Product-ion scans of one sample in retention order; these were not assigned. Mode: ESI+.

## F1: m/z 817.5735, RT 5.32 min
279.140; 13.2% / 335.232; 13.0% / 353.237; 19.6% / 354.250; 13.8% / 355.260; 90.5% / 356.262; 37.0% / 361.286; 15.2% / 362.285; 11.8% / 371.257; 21.8% / 372.256; 12.3% /
373.270; 100.0% / 374.284; 22.2% / 379.293; 44.5% / 380.294; 16.5% / 389.266; 10.2% / 391.286; 21.0% / 407.276; 13.8% / 445.302; 9.9%

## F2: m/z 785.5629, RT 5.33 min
120.079; 2.0% / 145.033; 1.6% / 147.116; 1.9% / 170.191; 1.9% / 200.133; 1.6% / 273.179; 1.8% / 279.233; 3.3% / 280.233; 2.5% / 344.211; 1.7% / 344.255; 4.3% /
345.263; 1.9% / 361.284; 59.0% / 362.285; 13.6% / 365.310; 2.3% / 379.292; 100.0% / 380.296; 26.6% / 381.302; 4.1% / 674.872; 1.8%

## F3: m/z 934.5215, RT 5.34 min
116.068; 5.9% / 123.121; 6.1% / 162.052; 6.0% / 175.114; 7.4% / 263.135; 14.6% / 357.272; 5.7% / 361.285; 8.9% / 373.271; 10.0% / 379.294; 100.0% / 380.307; 17.1% /
401.280; 9.3% / 413.310; 5.8% / 415.315; 18.3% / 434.172; 6.0% / 509.275; 7.1% / 526.359; 6.8% / 531.227; 6.3% / 630.253; 5.7%

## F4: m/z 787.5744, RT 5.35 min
175.075; 1.3% / 273.185; 1.6% / 279.229; 3.1% / 301.209; 5.9% / 319.219; 1.7% / 344.255; 3.7% / 345.255; 1.7% / 361.282; 50.5% / 362.284; 12.1% / 365.310; 2.1% /
373.263; 3.1% / 374.272; 1.3% / 379.293; 100.0% / 380.295; 25.6% / 381.300; 3.6% / 382.303; 1.6% / 383.327; 1.9% / 409.271; 1.2%

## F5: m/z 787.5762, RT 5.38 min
263.142; 2.0% / 279.231; 4.6% / 290.212; 3.3% / 301.207; 7.0% / 319.229; 1.3% / 344.251; 3.0% / 355.261; 2.7% / 359.267; 1.4% / 361.284; 41.7% / 362.287; 9.0% /
373.268; 5.1% / 375.320; 1.2% / 379.292; 100.0% / 380.233; 1.2% / 380.295; 26.4% / 381.298; 3.8% / 426.324; 1.2% / 429.257; 1.6%

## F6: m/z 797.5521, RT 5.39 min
195.138; 2.0% / 335.233; 3.2% / 337.251; 6.6% / 353.246; 6.2% / 354.254; 3.0% / 355.260; 100.0% / 356.263; 19.0% / 357.270; 2.9% / 371.256; 8.6% / 372.256; 2.6% /
373.203; 2.1% / 373.270; 64.4% / 374.274; 17.1% / 375.278; 2.5% / 389.184; 3.4% / 389.265; 16.7% / 390.271; 4.2% / 391.280; 4.3%

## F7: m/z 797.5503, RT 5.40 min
126.024; 2.4% / 213.158; 3.4% / 245.155; 3.6% / 317.221; 2.8% / 337.258; 2.9% / 353.243; 6.6% / 354.252; 5.1% / 355.260; 100.0% / 356.265; 20.5% / 371.254; 10.2% /
372.253; 3.1% / 373.271; 67.8% / 374.274; 19.3% / 379.293; 4.2% / 388.242; 3.2% / 389.265; 19.9% / 390.267; 7.0% / 391.283; 4.1%

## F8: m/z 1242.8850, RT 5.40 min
373.268; 32.3% / 374.278; 12.0% / 391.287; 7.7% / 406.259; 10.7% / 426.318; 100.0% / 427.313; 15.3% / 428.242; 9.6% / 429.264; 9.6% / 431.274; 29.3% / 799.568; 9.6% /
817.580; 74.8% / 818.574; 32.2% / 819.590; 8.1% / 834.596; 37.7% / 835.600; 17.7% / 836.605; 4.9% / 837.546; 8.8% / 839.556; 12.7%

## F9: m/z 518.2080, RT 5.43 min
120.079; 6.1% / 162.112; 13.5% / 164.068; 20.4% / 165.070; 5.4% / 166.083; 4.8% / 177.050; 8.6% / 213.153; 4.8% / 228.047; 5.0% / 230.061; 5.1% / 355.172; 3.9% /
356.085; 4.0% / 375.111; 10.6% / 393.125; 100.0% / 394.124; 31.7% / 395.124; 13.9% / 431.269; 6.6% / 515.326; 5.5% / 516.348; 4.0%

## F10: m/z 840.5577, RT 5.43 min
213.160; 3.9% / 215.136; 3.4% / 355.259; 10.1% / 356.264; 8.1% / 361.275; 3.4% / 373.268; 3.3% / 374.273; 5.6% / 379.291; 4.6% / 429.204; 2.8% / 429.259; 8.6% /
430.258; 4.3% / 431.185; 4.7% / 431.274; 100.0% / 432.279; 26.1% / 433.291; 6.8% / 434.165; 3.7% / 449.275; 6.3% / 466.257; 3.4%

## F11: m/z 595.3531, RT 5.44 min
116.068; 10.3% / 146.063; 9.4% / 159.091; 12.2% / 162.054; 20.1% / 180.100; 100.0% / 181.105; 17.9% / 188.069; 36.3% / 189.069; 15.7% / 205.094; 19.7% / 208.057; 11.3% /
210.092; 48.2% / 228.110; 8.6% / 238.084; 40.4% / 256.094; 19.7% / 303.167; 10.3% / 323.172; 22.9% / 324.180; 10.3% / 344.170; 13.1%

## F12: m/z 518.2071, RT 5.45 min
105.068; 5.1% / 110.066; 3.8% / 147.076; 5.0% / 162.057; 4.7% / 162.114; 13.3% / 164.068; 7.9% / 170.098; 3.6% / 183.117; 3.4% / 188.073; 3.7% / 189.126; 3.5% /
225.159; 3.9% / 375.109; 5.8% / 393.077; 10.3% / 393.123; 100.0% / 394.125; 15.8% / 395.122; 7.6% / 515.331; 5.0% / 516.333; 8.7%

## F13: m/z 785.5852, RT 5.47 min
135.119; 4.7% / 149.129; 6.0% / 161.132; 15.2% / 175.150; 7.5% / 180.100; 6.0% / 203.182; 4.5% / 215.177; 4.5% / 221.157; 4.9% / 263.140; 6.6% / 339.261; 7.0% /
355.264; 16.9% / 356.271; 5.5% / 357.275; 100.0% / 358.280; 24.0% / 359.188; 6.0% / 361.289; 4.7% / 373.266; 6.6% / 379.301; 5.2%

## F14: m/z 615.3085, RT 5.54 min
146.058; 6.0% / 162.049; 6.3% / 180.102; 6.6% / 181.104; 4.7% / 190.082; 12.0% / 202.083; 54.2% / 203.087; 5.6% / 281.160; 8.9% / 313.105; 5.7% / 313.150; 100.0% /
314.151; 16.6% / 325.150; 47.2% / 326.156; 11.4% / 367.154; 4.8% / 368.163; 4.9% / 490.213; 4.5% / 613.419; 5.0% / 615.310; 25.4%

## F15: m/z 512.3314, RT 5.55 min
104.107; 34.4% / 107.053; 6.9% / 121.100; 9.4% / 125.000; 11.6% / 134.106; 9.1% / 135.065; 7.1% / 137.118; 6.0% / 139.039; 6.4% / 179.080; 6.5% / 184.071; 100.0% /
185.077; 10.7% / 189.123; 11.4% / 259.140; 6.4% / 286.260; 6.6% / 370.241; 10.1% / 423.272; 5.9% / 459.338; 6.1% / 512.326; 9.3%

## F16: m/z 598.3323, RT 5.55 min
125.077; 6.6% / 125.095; 5.3% / 146.059; 38.1% / 159.116; 5.5% / 162.052; 38.5% / 163.060; 9.5% / 180.100; 100.0% / 181.103; 56.7% / 182.103; 15.9% / 183.108; 5.8% /
190.049; 30.5% / 208.058; 24.4% / 303.164; 14.0% / 304.173; 22.6% / 305.177; 7.6% / 344.159; 9.1% / 345.169; 6.3% / 346.171; 5.7%

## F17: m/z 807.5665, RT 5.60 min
185.081; 3.9% / 215.175; 3.4% / 275.197; 4.9% / 279.229; 3.2% / 298.129; 3.3% / 308.242; 3.5% / 339.265; 4.9% / 357.244; 6.2% / 357.281; 15.7% / 358.279; 14.5% /
413.262; 7.1% / 415.278; 100.0% / 416.235; 4.6% / 416.277; 20.8% / 417.284; 4.5% / 456.240; 4.4% / 496.319; 3.4% / 788.360; 3.5%

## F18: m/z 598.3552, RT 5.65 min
124.076; 3.1% / 126.090; 1.2% / 146.057; 1.2% / 162.053; 3.1% / 166.083; 1.1% / 180.100; 100.0% / 181.103; 20.1% / 182.105; 2.9% / 190.048; 2.1% / 208.059; 2.2% /
303.168; 14.2% / 304.171; 5.2% / 305.182; 2.4% / 345.179; 1.1% / 470.259; 1.4% / 471.265; 1.7%

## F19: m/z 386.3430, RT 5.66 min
95.087; 5.9% / 107.085; 10.8% / 111.081; 5.9% / 119.084; 5.3% / 135.077; 4.9% / 135.118; 10.5% / 145.099; 4.9% / 149.128; 5.1% / 173.129; 6.1% / 177.159; 5.8% /
304.282; 4.7% / 332.286; 8.0% / 350.256; 6.3% / 350.304; 100.0% / 351.304; 35.4% / 353.253; 5.5% / 367.325; 22.7% / 368.342; 9.9%

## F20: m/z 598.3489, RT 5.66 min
124.076; 2.5% / 146.059; 4.6% / 162.054; 9.2% / 180.101; 100.0% / 181.104; 18.0% / 182.106; 2.4% / 188.071; 1.2% / 190.049; 5.8% / 208.059; 5.8% / 303.168; 15.7% /
304.170; 7.2% / 305.183; 2.6% / 337.250; 1.0% / 345.178; 2.0% / 457.253; 3.6% / 458.259; 1.1% / 470.260; 1.8% / 471.262; 1.4%

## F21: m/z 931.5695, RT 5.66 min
147.118; 7.0% / 202.084; 6.5% / 208.058; 9.6% / 244.122; 6.5% / 300.176; 6.4% / 313.150; 35.4% / 325.149; 16.6% / 357.276; 8.1% / 381.311; 16.1% / 443.294; 10.4% /
615.240; 6.5% / 615.309; 100.0% / 616.312; 54.1% / 617.255; 6.3% / 617.324; 88.4% / 618.323; 17.0% / 619.328; 13.3% / 657.432; 6.3%

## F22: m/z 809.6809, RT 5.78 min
120.060; 5.2% / 120.080; 17.2% / 136.055; 5.1% / 136.075; 16.8% / 145.098; 5.2% / 230.112; 5.1% / 279.217; 7.0% / 337.229; 8.1% / 413.255; 6.3% / 415.204; 5.4% /
415.277; 100.0% / 416.282; 34.2% / 417.213; 5.1% / 417.284; 10.1% / 419.174; 7.9% / 457.316; 5.4% / 497.328; 9.7% / 563.259; 5.4%

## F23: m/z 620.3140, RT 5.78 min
230.039; 62.0% / 289.939; 7.0% / 291.939; 11.4% / 292.927; 6.6% / 329.958; 8.6% / 331.956; 12.8% / 373.973; 6.7% / 393.981; 23.5% / 413.977; 17.8% / 415.970; 15.9% /
455.987; 22.1% / 457.981; 8.7% / 475.987; 23.3% / 477.983; 60.0% / 539.999; 100.0% / 558.012; 35.6% / 602.019; 9.2% / 620.316; 15.1%

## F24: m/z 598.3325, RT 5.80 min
134.061; 2.1% / 146.060; 1.9% / 147.112; 2.0% / 159.118; 2.1% / 162.056; 100.0% / 163.059; 7.4% / 180.101; 7.1% / 181.104; 2.4% / 183.145; 1.8% / 190.050; 39.6% /
191.055; 6.2% / 208.062; 54.3% / 209.063; 10.9% / 217.138; 1.9% / 294.186; 1.9% / 337.250; 2.8% / 355.265; 6.1% / 356.259; 2.4%

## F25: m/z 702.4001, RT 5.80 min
147.055; 5.1% / 151.107; 6.9% / 177.052; 6.7% / 227.169; 5.9% / 229.155; 12.5% / 275.195; 5.4% / 279.230; 6.3% / 287.177; 15.6% / 333.179; 100.0% / 334.181; 24.6% /
335.182; 7.5% / 335.215; 5.2% / 353.188; 6.8% / 428.235; 8.7% / 446.264; 7.5% / 474.253; 28.4% / 489.295; 5.2% / 644.012; 7.6%

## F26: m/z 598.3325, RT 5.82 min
147.118; 2.9% / 159.114; 4.2% / 162.053; 100.0% / 163.061; 7.9% / 180.101; 13.5% / 181.104; 5.3% / 190.047; 65.8% / 191.051; 7.9% / 208.058; 69.4% / 209.064; 9.2% /
211.140; 2.6% / 229.151; 2.8% / 303.170; 3.0% / 337.254; 8.1% / 338.262; 2.4% / 355.256; 5.7% / 356.269; 3.1% / 379.248; 2.7%

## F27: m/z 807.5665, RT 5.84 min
357.277; 2.2% / 358.275; 1.5% / 375.286; 1.0% / 413.216; 1.5% / 413.262; 16.1% / 414.265; 4.4% / 415.277; 100.0% / 416.283; 27.8% / 417.286; 5.0%

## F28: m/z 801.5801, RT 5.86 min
201.122; 2.1% / 309.253; 2.8% / 337.245; 2.2% / 339.260; 2.2% / 355.261; 19.8% / 356.260; 7.1% / 357.276; 16.6% / 358.274; 7.0% / 373.270; 32.5% / 374.273; 10.7% /
375.285; 3.2% / 391.282; 47.1% / 392.284; 14.6% / 393.284; 2.4% / 409.253; 2.8% / 413.262; 100.0% / 414.267; 11.0% / 415.268; 2.6%

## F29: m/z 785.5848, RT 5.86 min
135.117; 3.0% / 215.177; 2.6% / 309.254; 18.1% / 310.259; 5.1% / 337.249; 7.3% / 339.265; 15.6% / 340.270; 3.1% / 355.260; 44.2% / 356.265; 15.1% / 357.276; 100.0% /
358.280; 26.8% / 359.282; 3.5% / 373.270; 55.1% / 374.274; 17.2% / 375.286; 14.7% / 376.289; 2.7% / 391.281; 27.8% / 392.283; 8.5%

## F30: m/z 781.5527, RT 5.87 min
161.129; 2.4% / 215.181; 3.0% / 247.166; 2.1% / 293.243; 2.6% / 309.255; 33.3% / 310.260; 7.0% / 337.251; 13.4% / 338.249; 3.3% / 339.265; 4.3% / 355.260; 78.5% /
356.264; 12.4% / 357.275; 42.4% / 358.281; 2.4% / 373.270; 100.0% / 374.274; 21.3% / 375.280; 6.4% / 391.280; 43.1% / 392.288; 8.0%

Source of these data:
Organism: Mus musculus
Mass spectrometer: maXis
Preparation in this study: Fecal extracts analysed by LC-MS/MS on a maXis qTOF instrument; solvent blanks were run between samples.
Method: maXis qTOF, LC-MS/MS
Treatment: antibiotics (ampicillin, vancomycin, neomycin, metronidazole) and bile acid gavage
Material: feces
Time: before antibiotics
Data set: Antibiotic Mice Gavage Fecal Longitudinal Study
